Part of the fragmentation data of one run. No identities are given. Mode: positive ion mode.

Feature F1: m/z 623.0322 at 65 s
m/z: 540.005, 623.032, 477.988, 558.017, 475.993, 393.971, 455.988, 415.972, 413.977, 331.953
abundance: 1000, 863, 370, 309, 226, 210, 205, 151, 138, 118

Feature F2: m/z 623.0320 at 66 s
m/z: 540.006, 623.031, 477.989, 558.014, 393.969, 475.994, 455.986, 415.971, 413.975, 331.955
abundance: 1000, 826, 376, 310, 235, 230, 214, 163, 157, 137

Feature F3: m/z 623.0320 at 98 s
m/z: 540.006, 623.032, 477.990, 558.017, 393.970, 455.989, 475.994, 415.970, 413.976, 541.006
abundance: 1000, 956, 438, 376, 241, 237, 229, 170, 138, 130

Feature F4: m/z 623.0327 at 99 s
m/z: 540.008, 623.033, 477.988, 558.017, 393.971, 475.995, 455.988, 413.979, 415.973, 541.007
abundance: 1000, 792, 378, 311, 255, 233, 191, 156, 146, 118

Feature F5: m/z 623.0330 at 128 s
m/z: 540.005, 623.033, 477.990, 558.018, 475.995, 393.971, 455.988, 331.954, 413.977, 415.973
abundance: 1000, 905, 407, 337, 282, 220, 200, 165, 154, 149

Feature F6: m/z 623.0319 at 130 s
m/z: 540.004, 623.032, 477.991, 558.019, 475.993, 455.990, 393.969, 413.977, 415.974, 541.009
abundance: 1000, 826, 401, 359, 223, 211, 207, 165, 154, 132

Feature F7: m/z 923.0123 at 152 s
m/z: 301.072, 302.075, 922.999, 303.065, 320.089, 226.029, 789.992, 644.016, 319.081, 571.130
abundance: 1000, 284, 112, 97, 41, 37, 34, 28, 27, 27

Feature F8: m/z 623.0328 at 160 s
m/z: 540.009, 623.032, 477.988, 558.016, 475.993, 393.969, 455.990, 415.975, 331.953, 413.973
abundance: 1000, 959, 445, 354, 244, 237, 183, 158, 147, 140

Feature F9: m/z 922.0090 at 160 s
m/z: 301.072, 922.014, 302.074, 303.067, 226.031, 300.952, 677.984, 565.932, 717.466, 448.521
abundance: 1000, 629, 166, 83, 38, 22, 22, 22, 21, 21

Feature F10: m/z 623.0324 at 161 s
m/z: 540.006, 623.032, 477.989, 558.017, 393.971, 475.995, 455.986, 415.974, 541.010, 331.955
abundance: 1000, 993, 462, 412, 308, 255, 197, 173, 149, 138

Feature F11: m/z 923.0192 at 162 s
m/z: 301.069, 923.011, 302.065, 303.079, 304.089, 303.044, 226.023, 321.173, 308.066, 310.945
abundance: 1000, 161, 121, 87, 49, 35, 32, 28, 28, 27

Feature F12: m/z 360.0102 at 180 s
m/z: 201.121, 156.100, 156.066, 202.126, 212.098, 212.144, 136.080, 215.143, 121.087, 267.140
abundance: 1000, 147, 112, 107, 94, 89, 80, 79, 65, 65

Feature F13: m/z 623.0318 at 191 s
m/z: 540.005, 623.031, 477.990, 558.015, 393.973, 475.994, 455.989, 415.975, 413.977, 331.955
abundance: 1000, 896, 405, 373, 256, 221, 218, 158, 151, 144

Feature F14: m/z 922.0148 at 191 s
m/z: 922.016, 388.171, 301.045, 542.586, 790.000, 675.275, 644.001, 300.145, 165.064, 878.970
abundance: 1000, 47, 46, 35, 35, 34, 33, 31, 30, 26

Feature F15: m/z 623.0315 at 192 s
m/z: 540.005, 623.032, 477.988, 558.018, 393.970, 475.993, 455.989, 413.979, 331.953, 415.974
abundance: 1000, 881, 371, 338, 264, 234, 216, 171, 143, 123

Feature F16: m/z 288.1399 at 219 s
m/z: 288.138, 260.107, 270.130, 126.019, 271.125, 215.167, 261.097, 168.151, 121.065, 242.106
abundance: 1000, 246, 218, 56, 50, 50, 50, 45, 44, 44

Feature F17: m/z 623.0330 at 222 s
m/z: 540.006, 623.033, 477.988, 558.015, 455.987, 393.970, 475.996, 413.975, 541.008, 415.973
abundance: 1000, 874, 421, 304, 239, 213, 209, 172, 160, 152

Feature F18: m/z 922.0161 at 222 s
m/z: 922.010, 558.239, 301.140, 827.115, 450.084, 135.012
abundance: 1000, 50, 47, 41, 39, 34

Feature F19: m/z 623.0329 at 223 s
m/z: 540.006, 623.033, 477.987, 558.018, 475.991, 393.969, 455.989, 413.975, 415.973, 331.955
abundance: 1000, 905, 381, 335, 223, 210, 208, 159, 136, 133

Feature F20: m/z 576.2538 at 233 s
m/z: 576.259, 574.259, 213.151, 573.279, 556.230, 205.095, 309.155, 174.997, 200.137, 193.096
abundance: 1000, 152, 80, 50, 49, 48, 48, 47, 45, 45

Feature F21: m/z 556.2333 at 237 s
m/z: 556.232, 554.239, 553.227, 535.222, 552.225, 504.220, 213.164, 554.174, 536.217, 518.274
abundance: 1000, 719, 615, 392, 298, 244, 242, 233, 208, 204

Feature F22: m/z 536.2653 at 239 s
m/z: 336.234, 335.236, 148.005, 253.161, 318.230, 254.163, 411.251, 227.146, 462.248, 461.248
abundance: 1000, 698, 559, 391, 360, 335, 312, 310, 290, 282

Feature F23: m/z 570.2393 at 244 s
m/z: 570.242, 552.226, 534.224, 243.124, 553.225, 253.996, 199.182, 535.229, 552.150, 208.072
abundance: 1000, 390, 228, 214, 133, 113, 106, 102, 98, 94

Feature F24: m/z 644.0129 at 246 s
m/z: 148.062, 208.067, 462.257, 130.054, 520.326, 644.022, 641.376, 337.253, 602.024, 213.167
abundance: 1000, 504, 313, 216, 215, 185, 163, 161, 160, 143

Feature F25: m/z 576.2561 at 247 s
m/z: 576.259, 574.246, 522.217, 574.174, 505.230, 139.079, 452.320, 169.983, 253.162, 502.291
abundance: 1000, 117, 96, 87, 72, 68, 60, 54, 52, 50

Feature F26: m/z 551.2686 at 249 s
m/z: 411.248, 429.260, 536.260, 148.007, 518.258, 500.248, 482.234, 478.263, 460.253, 335.222
abundance: 1000, 856, 646, 589, 524, 444, 300, 271, 196, 196

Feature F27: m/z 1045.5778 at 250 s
m/z: 514.282, 536.262, 496.272, 478.263, 515.289, 532.293, 497.276, 460.249, 537.266, 518.256
abundance: 1000, 502, 479, 331, 268, 237, 133, 126, 124, 112

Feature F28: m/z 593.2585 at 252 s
m/z: 570.241, 571.244, 552.227, 588.248, 572.242, 593.259, 534.220, 553.237, 570.094, 589.231
abundance: 1000, 295, 195, 143, 99, 49, 48, 44, 34, 28

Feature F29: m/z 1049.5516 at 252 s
m/z: 536.264, 538.277, 514.282, 516.294, 537.271, 462.270, 518.257, 496.270, 515.290, 478.258
abundance: 1000, 674, 408, 323, 308, 263, 243, 223, 214, 203

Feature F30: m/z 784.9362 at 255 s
m/z: 538.279, 462.265, 516.299, 463.269, 539.281, 337.252, 498.287, 208.065, 520.268, 480.275
abundance: 1000, 996, 475, 305, 302, 255, 248, 228, 173, 170

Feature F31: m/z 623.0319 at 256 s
m/z: 540.006, 623.031, 477.988, 558.017, 393.969, 475.993, 455.987, 415.972, 413.975, 541.009
abundance: 1000, 866, 358, 317, 215, 202, 186, 152, 143, 125

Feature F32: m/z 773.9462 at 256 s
m/z: 462.266, 516.298, 463.269, 337.251, 498.287, 208.064, 480.276, 517.302, 464.267, 499.290
abundance: 1000, 388, 300, 252, 234, 229, 158, 122, 85, 74

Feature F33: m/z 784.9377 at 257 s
m/z: 462.266, 538.279, 516.299, 463.269, 539.285, 337.253, 498.290, 208.064, 520.270, 480.276
abundance: 1000, 910, 442, 313, 296, 257, 242, 204, 165, 153

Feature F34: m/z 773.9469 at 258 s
m/z: 462.266, 516.298, 463.270, 337.252, 208.065, 498.287, 480.276, 517.301, 464.264, 338.255
abundance: 1000, 397, 284, 249, 246, 234, 164, 116, 89, 72

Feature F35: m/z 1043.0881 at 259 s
m/z: 538.280, 516.299, 539.283, 462.268, 498.288, 517.302, 1031.596, 1032.600, 480.274, 463.271
abundance: 1000, 749, 340, 329, 237, 203, 202, 140, 132, 111

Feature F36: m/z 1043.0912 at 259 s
m/z: 538.281, 516.299, 462.267, 539.283, 498.288, 517.300, 1031.596, 1032.601, 463.276, 480.274
abundance: 1000, 866, 435, 317, 263, 235, 225, 147, 120, 111

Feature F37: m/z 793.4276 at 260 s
m/z: 462.268, 538.279, 516.298, 463.268, 337.250, 208.067, 560.262, 498.284, 539.287, 500.212
abundance: 1000, 615, 331, 307, 267, 266, 199, 176, 160, 121

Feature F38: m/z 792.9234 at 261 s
m/z: 462.265, 538.282, 516.298, 463.269, 337.250, 208.066, 560.262, 498.288, 539.281, 464.269
abundance: 1000, 642, 291, 287, 256, 187, 182, 175, 154, 108

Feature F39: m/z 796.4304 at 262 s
m/z: 462.265, 538.282, 337.252, 560.266, 463.267, 516.296, 539.281, 208.065, 498.288, 500.217
abundance: 1000, 908, 418, 379, 357, 352, 287, 282, 175, 144

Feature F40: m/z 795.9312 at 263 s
m/z: 462.268, 538.281, 208.065, 560.261, 463.271, 516.299, 539.283, 337.250, 498.291, 561.259
abundance: 1000, 849, 512, 504, 451, 304, 256, 248, 172, 169

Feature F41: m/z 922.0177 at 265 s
m/z: 922.005, 462.268, 560.253, 208.069, 384.189, 561.263, 677.965, 104.107, 210.058, 148.008
abundance: 1000, 115, 101, 83, 47, 46, 45, 42, 41, 39

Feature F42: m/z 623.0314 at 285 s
m/z: 540.006, 623.032, 477.991, 558.018, 475.995, 455.987, 393.969, 413.973, 331.954, 415.971
abundance: 1000, 881, 388, 318, 251, 231, 230, 153, 145, 144

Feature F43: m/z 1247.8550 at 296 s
m/z: 431.275, 839.563, 432.279, 840.569, 373.274, 818.585, 374.275, 817.585, 355.263, 841.578
abundance: 1000, 307, 268, 170, 118, 59, 57, 54, 51, 48

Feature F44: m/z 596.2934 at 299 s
m/z: 596.291, 256.019, 578.289, 594.275, 579.283, 560.270, 544.302, 274.027, 238.004, 561.276
abundance: 1000, 123, 119, 64, 54, 48, 32, 29, 27, 27

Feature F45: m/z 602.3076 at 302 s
m/z: 602.308, 600.299, 226.014, 600.195, 169.988, 227.016, 268.101, 594.291, 579.225, 546.262
abundance: 1000, 330, 105, 55, 44, 38, 25, 25, 24, 23

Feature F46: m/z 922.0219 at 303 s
m/z: 473.323, 922.023, 474.324, 602.308, 471.306, 337.273, 474.249, 600.305, 603.339, 600.214
abundance: 1000, 613, 301, 81, 79, 78, 63, 61, 57, 52

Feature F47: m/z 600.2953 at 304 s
m/z: 600.295, 597.302, 598.297, 195.969, 564.265, 298.025, 595.290, 226.009, 299.037, 184.067
abundance: 1000, 42, 39, 36, 29, 27, 22, 19, 18, 17

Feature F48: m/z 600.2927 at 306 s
m/z: 600.293, 598.287, 162.026, 597.309, 169.992, 597.277, 195.968, 147.105, 184.075, 104.089
abundance: 1000, 164, 138, 106, 69, 67, 52, 50, 50, 44

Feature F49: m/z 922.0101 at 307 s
m/z: 337.258, 602.299, 337.201, 482.870, 641.191, 429.125, 470.185, 667.263, 246.971, 462.275
abundance: 1000, 513, 450, 429, 418, 365, 365, 365, 360, 360

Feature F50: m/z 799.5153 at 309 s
m/z: 429.259, 411.251, 430.266, 184.077, 412.253, 411.170, 413.268, 429.178, 355.259, 429.147
abundance: 1000, 939, 475, 372, 262, 120, 115, 96, 79, 75

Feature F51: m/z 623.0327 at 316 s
m/z: 540.007, 623.031, 477.988, 558.015, 393.971, 475.992, 455.987, 415.973, 413.974, 331.954
abundance: 1000, 914, 430, 338, 269, 247, 231, 189, 182, 164

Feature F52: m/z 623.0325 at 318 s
m/z: 540.006, 623.032, 477.990, 558.018, 475.991, 393.973, 455.986, 413.971, 415.973, 541.006
abundance: 1000, 913, 381, 329, 218, 207, 198, 162, 155, 149

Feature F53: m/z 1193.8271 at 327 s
m/z: 431.275, 413.264, 803.546, 804.547, 432.280, 414.269, 805.548, 433.284, 355.260, 454.291
abundance: 1000, 724, 669, 407, 284, 200, 105, 48, 40, 37

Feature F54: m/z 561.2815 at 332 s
m/z: 142.941, 561.286, 526.297, 148.009, 441.322, 143.945, 126.022, 506.310, 267.189, 142.893
abundance: 1000, 364, 224, 203, 97, 83, 76, 76, 73, 65

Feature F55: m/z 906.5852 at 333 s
m/z: 462.271, 463.273, 337.254, 208.064, 464.272, 338.261, 516.282, 104.111, 480.268, 481.294
abundance: 1000, 437, 420, 336, 135, 123, 121, 116, 107, 106

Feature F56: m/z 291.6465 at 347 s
m/z: 184.075, 216.978, 228.984, 104.111, 240.102, 125.002, 190.963, 181.027, 151.119, 258.049
abundance: 1000, 371, 282, 264, 172, 168, 161, 134, 128, 106

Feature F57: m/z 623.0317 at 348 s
m/z: 623.033, 540.004, 477.988, 558.019, 393.968, 455.988, 415.971, 475.992, 331.950, 541.007
abundance: 1000, 946, 406, 356, 234, 216, 194, 186, 150, 144

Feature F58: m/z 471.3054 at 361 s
m/z: 471.307, 429.253, 431.260, 168.035, 337.259, 336.036, 184.072
abundance: 1000, 129, 97, 62, 57, 54, 51

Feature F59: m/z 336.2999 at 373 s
m/z: 336.299, 126.069, 308.307, 266.285, 139.071, 140.083, 95.086, 125.062, 109.086, 279.184
abundance: 1000, 177, 152, 146, 122, 109, 55, 53, 48, 47

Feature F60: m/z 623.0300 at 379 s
m/z: 540.004, 623.032, 477.990, 558.014, 393.971, 475.993, 455.979, 413.979, 415.973, 541.005
abundance: 1000, 919, 362, 308, 252, 200, 168, 158, 153, 115

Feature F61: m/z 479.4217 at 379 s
m/z: 341.298, 461.415, 444.379, 445.387, 310.309, 462.415, 206.121, 194.122, 180.105, 220.132
abundance: 1000, 660, 528, 228, 206, 187, 178, 125, 121, 115

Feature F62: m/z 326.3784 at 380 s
m/z: 326.374, 186.220, 184.079, 191.182
abundance: 1000, 360, 106, 60

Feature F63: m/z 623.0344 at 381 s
m/z: 540.004, 623.033, 477.990, 558.018, 475.991, 415.971, 455.989, 393.971, 413.979, 541.004
abundance: 1000, 978, 374, 343, 226, 183, 176, 172, 150, 136

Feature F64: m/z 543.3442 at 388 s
m/z: 487.279, 104.109, 488.281, 146.984, 341.305, 184.079, 443.238, 164.997
abundance: 1000, 282, 135, 114, 94, 68, 24, 21

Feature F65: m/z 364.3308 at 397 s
m/z: 364.330, 139.075, 126.067, 294.312, 140.088, 336.330, 138.070, 295.320, 362.337, 95.083
abundance: 1000, 121, 76, 59, 22, 19, 15, 14, 13, 12

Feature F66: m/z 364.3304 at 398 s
m/z: 364.330, 126.070, 139.073, 294.313, 140.085, 295.323, 124.050, 139.031, 336.324, 184.062
abundance: 1000, 144, 131, 53, 36, 25, 19, 18, 17, 16

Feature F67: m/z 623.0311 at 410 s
m/z: 540.006, 623.032, 477.988, 558.011, 393.971, 475.995, 455.986, 413.974, 415.976, 541.008
abundance: 1000, 795, 449, 353, 290, 258, 200, 191, 176, 160

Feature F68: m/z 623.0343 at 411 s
m/z: 540.006, 623.029, 477.985, 558.015, 393.970, 475.991, 455.985, 413.978, 541.013, 331.954
abundance: 1000, 787, 403, 324, 261, 244, 219, 186, 134, 116

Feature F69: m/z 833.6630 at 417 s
m/z: 184.074, 650.573, 146.984, 651.585, 651.523, 185.082, 207.997, 653.609, 776.594, 185.063
abundance: 1000, 333, 180, 106, 104, 99, 92, 81, 80, 72

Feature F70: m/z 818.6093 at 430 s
m/z: 184.074, 759.534, 146.981, 760.528, 818.598, 613.550, 185.081, 373.197, 635.550, 635.516
abundance: 1000, 236, 197, 147, 137, 96, 95, 83, 78, 76

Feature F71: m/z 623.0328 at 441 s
m/z: 540.005, 623.031, 477.987, 558.016, 393.974, 413.976, 475.989, 455.982, 415.971, 541.005
abundance: 1000, 926, 425, 363, 251, 248, 229, 222, 147, 138

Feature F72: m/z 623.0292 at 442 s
m/z: 540.008, 623.032, 477.990, 558.016, 393.972, 475.991, 413.973, 455.983, 331.946, 415.969
abundance: 1000, 912, 432, 333, 251, 243, 163, 160, 125, 125

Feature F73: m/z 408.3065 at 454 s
m/z: 184.073, 250.180, 264.267, 178.127, 251.176, 206.154, 266.177, 150.089, 185.076, 164.103
abundance: 1000, 524, 210, 155, 131, 126, 124, 93, 89, 74

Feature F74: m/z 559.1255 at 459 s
m/z: 559.132, 184.076, 224.068, 299.043, 265.257, 225.050, 135.001, 227.004, 305.015, 210.089
abundance: 1000, 55, 41, 38, 37, 35, 29, 29, 28, 28

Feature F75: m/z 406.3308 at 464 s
m/z: 184.074, 264.268, 125.002, 265.267, 185.082, 250.177, 344.194, 135.120, 136.117, 178.115
abundance: 1000, 181, 162, 79, 69, 63, 50, 46, 46, 40

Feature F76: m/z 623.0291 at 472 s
m/z: 540.005, 623.034, 477.987, 558.007, 393.969, 455.987, 413.972, 331.953, 415.971, 475.983
abundance: 1000, 738, 358, 255, 252, 218, 207, 164, 135, 127

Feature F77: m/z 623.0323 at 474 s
m/z: 623.032, 540.006, 558.017, 477.993, 393.968, 455.986, 475.990, 415.967, 413.973, 331.955
abundance: 1000, 976, 386, 276, 264, 243, 197, 174, 170, 164

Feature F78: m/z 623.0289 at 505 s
m/z: 623.035, 540.009, 477.992, 475.992, 393.976, 558.002, 455.984, 413.975, 415.972, 331.952
abundance: 1000, 947, 419, 393, 362, 310, 273, 249, 212, 209

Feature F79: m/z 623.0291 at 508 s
m/z: 540.002, 623.031, 477.988, 558.022, 393.972, 475.990, 455.994, 541.015, 415.961, 478.982
abundance: 1000, 747, 421, 386, 233, 228, 164, 128, 122, 96

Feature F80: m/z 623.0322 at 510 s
m/z: 623.034, 540.000, 477.984, 558.012, 393.969, 455.981, 475.995, 539.940, 331.956, 415.974
abundance: 1000, 998, 474, 435, 361, 297, 284, 233, 197, 185

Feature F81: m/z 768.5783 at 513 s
m/z: 184.074, 146.983, 226.950, 709.517, 563.534, 185.070, 768.582, 200.949, 710.464, 710.530
abundance: 1000, 148, 136, 113, 78, 67, 65, 54, 48, 48

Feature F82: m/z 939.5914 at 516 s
m/z: 939.601, 937.575, 184.073, 810.603, 226.950, 216.930, 661.412, 200.955, 752.494, 301.156
abundance: 1000, 50, 23, 21, 19, 17, 15, 14, 11, 11

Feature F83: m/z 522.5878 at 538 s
m/z: 522.594, 184.887, 158.968, 226.956, 270.891, 298.343, 148.939
abundance: 1000, 107, 64, 63, 57, 55, 53

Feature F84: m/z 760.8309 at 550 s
m/z: 184.075, 226.954, 216.923, 158.968, 185.075, 200.951, 352.889, 218.918, 354.885, 244.974
abundance: 1000, 242, 122, 71, 55, 35, 34, 29, 29, 20

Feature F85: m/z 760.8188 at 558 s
m/z: 184.074, 226.952, 216.922, 200.952, 158.961, 352.894, 284.907, 135.007, 270.979, 354.874
abundance: 1000, 687, 444, 162, 157, 112, 91, 85, 77, 69

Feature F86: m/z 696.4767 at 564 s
m/z: 560.495, 561.501, 226.949, 200.952, 216.925, 158.963, 562.507, 218.914, 226.911, 423.202
abundance: 1000, 449, 166, 134, 88, 76, 74, 66, 38, 34

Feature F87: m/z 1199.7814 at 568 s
m/z: 1199.782, 1197.764, 226.952, 565.242, 1197.465, 362.937, 726.544, 259.168, 1197.384, 722.772
abundance: 1000, 86, 24, 13, 12, 11, 10, 10, 10, 9

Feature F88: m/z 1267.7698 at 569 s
m/z: 1199.780, 1200.783, 1201.803, 1202.797, 1197.761, 720.925, 1199.514, 726.719, 1030.816
abundance: 1000, 803, 280, 143, 95, 75, 57, 55, 54

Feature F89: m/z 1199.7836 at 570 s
m/z: 1199.780, 226.959, 1197.749, 462.867, 430.913, 725.557, 1197.690, 656.815, 158.958, 404.923
abundance: 1000, 41, 31, 18, 17, 17, 17, 17, 14, 13

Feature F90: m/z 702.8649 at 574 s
m/z: 226.952, 184.073, 645.361, 158.964, 646.374, 362.921, 184.032, 227.954, 185.080, 294.933
abundance: 1000, 856, 267, 183, 161, 105, 78, 69, 65, 63

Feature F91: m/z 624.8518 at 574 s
m/z: 622.028, 540.000, 226.953, 158.967, 216.924, 623.048, 340.354, 413.981, 218.920, 558.022
abundance: 1000, 223, 220, 199, 189, 124, 88, 86, 82, 76

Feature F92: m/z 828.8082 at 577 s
m/z: 226.951, 216.918, 184.078, 200.956, 158.967, 352.894, 218.922, 420.877, 227.955, 185.084
abundance: 1000, 303, 263, 197, 184, 177, 154, 151, 126, 124

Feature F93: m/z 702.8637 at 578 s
m/z: 226.953, 184.074, 158.965, 362.929, 200.951, 294.940, 185.065, 227.961, 226.889, 186.076
abundance: 1000, 768, 319, 141, 90, 71, 66, 56, 45, 42

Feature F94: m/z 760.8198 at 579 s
m/z: 226.953, 184.074, 216.923, 218.918, 352.897, 158.966, 200.950, 135.008, 430.912, 362.925
abundance: 1000, 697, 522, 230, 201, 177, 151, 126, 120, 107

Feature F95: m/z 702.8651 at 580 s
m/z: 226.953, 184.075, 158.965, 362.932, 185.074, 294.942, 216.922, 200.952, 226.889, 201.952
abundance: 1000, 572, 254, 102, 76, 58, 48, 41, 31, 23

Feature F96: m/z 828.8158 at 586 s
m/z: 226.953, 216.925, 362.924, 158.970, 352.899, 218.912, 420.882, 352.873, 354.900, 284.913
abundance: 1000, 383, 201, 191, 151, 139, 114, 112, 102, 86

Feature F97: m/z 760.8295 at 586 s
m/z: 226.954, 184.074, 216.924, 158.964, 218.919, 352.880, 200.958, 362.922, 354.888, 216.885
abundance: 1000, 573, 483, 258, 150, 148, 133, 103, 90, 75

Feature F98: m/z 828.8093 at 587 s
m/z: 226.952, 216.922, 158.962, 352.898, 200.954, 218.924, 420.881, 362.919, 336.922, 176.068
abundance: 1000, 338, 311, 237, 207, 154, 139, 123, 100, 86

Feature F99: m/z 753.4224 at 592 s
m/z: 685.438, 686.439, 226.953, 687.431, 216.927, 200.950, 158.966, 709.392, 218.929, 685.289
abundance: 1000, 605, 278, 144, 133, 100, 86, 79, 74, 68

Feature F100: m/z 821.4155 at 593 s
m/z: 685.430, 226.950, 686.446, 218.919, 216.921, 158.970, 687.440, 352.883, 352.903, 463.229
abundance: 1000, 738, 570, 249, 205, 185, 147, 114, 113, 106

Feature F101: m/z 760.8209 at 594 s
m/z: 226.953, 184.074, 216.926, 158.962, 420.880, 218.925, 336.922, 352.900, 185.078, 200.951
abundance: 1000, 741, 419, 238, 149, 137, 126, 120, 117, 98

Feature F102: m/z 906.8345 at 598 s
m/z: 226.952, 362.919, 430.911, 294.941, 158.952, 566.886, 200.954, 226.903, 298.025, 498.910
abundance: 1000, 364, 267, 112, 101, 83, 81, 71, 67, 64

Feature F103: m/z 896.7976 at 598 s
m/z: 226.952, 420.886, 216.925, 352.897, 158.960, 354.891, 430.914, 352.865, 362.908, 286.046
abundance: 1000, 274, 236, 218, 204, 167, 111, 103, 96, 90

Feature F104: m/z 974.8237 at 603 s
m/z: 226.951, 362.926, 430.912, 226.909, 264.276, 158.974, 431.921, 158.954, 566.885, 498.877
abundance: 1000, 617, 353, 166, 152, 141, 123, 97, 97, 94

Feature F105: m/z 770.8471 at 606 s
m/z: 226.951, 362.922, 158.964, 430.915, 294.931, 184.051, 227.954, 184.077, 135.009, 146.984
abundance: 1000, 202, 148, 71, 55, 44, 44, 43, 42, 34

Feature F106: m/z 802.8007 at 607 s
m/z: 226.952, 184.074, 158.959, 362.930, 200.953, 270.982, 336.932, 326.898, 336.904, 394.880
abundance: 1000, 181, 143, 138, 128, 120, 105, 91, 87, 81

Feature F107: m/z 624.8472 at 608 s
m/z: 622.025, 216.922, 226.951, 623.034, 539.996, 218.920, 621.950, 158.965, 200.951, 340.351
abundance: 1000, 418, 401, 254, 182, 170, 169, 161, 131, 81

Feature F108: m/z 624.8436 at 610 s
m/z: 622.024, 226.950, 216.921, 623.029, 540.014, 158.965, 200.953, 393.964, 413.989, 558.007
abundance: 1000, 340, 332, 258, 246, 224, 131, 117, 91, 80

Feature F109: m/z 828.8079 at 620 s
m/z: 226.953, 216.926, 158.969, 420.879, 354.889, 362.919, 352.901, 294.944, 218.926, 200.952
abundance: 1000, 321, 178, 143, 137, 137, 129, 124, 123, 115

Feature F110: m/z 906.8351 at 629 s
m/z: 226.953, 362.925, 158.965, 430.905, 294.937, 498.895, 634.895, 135.005, 566.888, 430.837
abundance: 1000, 341, 144, 134, 100, 98, 36, 34, 34, 32

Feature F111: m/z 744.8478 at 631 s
m/z: 200.954, 226.950, 336.928, 270.979, 135.002, 404.905, 184.084, 216.926, 158.964, 472.889
abundance: 1000, 434, 429, 269, 235, 110, 107, 94, 78, 72

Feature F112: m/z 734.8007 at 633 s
m/z: 226.951, 158.962, 200.951, 324.897, 135.003, 362.919, 158.022, 255.975, 270.975, 362.876
abundance: 1000, 211, 192, 93, 84, 81, 60, 60, 58, 58

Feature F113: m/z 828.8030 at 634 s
m/z: 226.952, 216.923, 352.898, 200.953, 420.883, 158.965, 226.911, 354.882, 362.916, 430.909
abundance: 1000, 462, 258, 187, 179, 143, 105, 96, 94, 89

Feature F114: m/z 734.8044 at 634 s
m/z: 226.950, 200.947, 158.967, 270.973, 392.873, 294.937, 362.914, 159.968, 134.998, 260.952
abundance: 1000, 173, 148, 100, 80, 74, 65, 61, 55, 50

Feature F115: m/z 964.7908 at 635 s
m/z: 226.952, 352.892, 200.952, 420.882, 135.005, 216.922, 362.934, 430.897, 158.965, 270.976
abundance: 1000, 277, 225, 211, 206, 203, 203, 166, 143, 109

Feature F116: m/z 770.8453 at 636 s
m/z: 226.951, 158.966, 362.922, 294.935, 430.911, 227.952, 184.074, 216.921, 146.974, 200.953
abundance: 1000, 151, 113, 109, 78, 48, 38, 30, 28, 26

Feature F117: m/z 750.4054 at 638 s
m/z: 709.381, 711.384, 710.385, 712.389, 226.952, 158.972, 270.980, 750.395, 216.924, 713.383
abundance: 1000, 590, 419, 176, 81, 58, 57, 53, 49, 47

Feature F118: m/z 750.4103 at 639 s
m/z: 709.382, 711.377, 710.385, 712.397, 226.953, 750.415, 709.227, 270.976, 693.309, 184.074
abundance: 1000, 554, 519, 130, 67, 62, 47, 42, 31, 29

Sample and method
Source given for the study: animalia
Acquired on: maXis
Preparation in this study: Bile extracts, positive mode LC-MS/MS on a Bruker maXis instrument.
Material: bile
Method: positive mode LC-MS/MS, maXis
Dataset: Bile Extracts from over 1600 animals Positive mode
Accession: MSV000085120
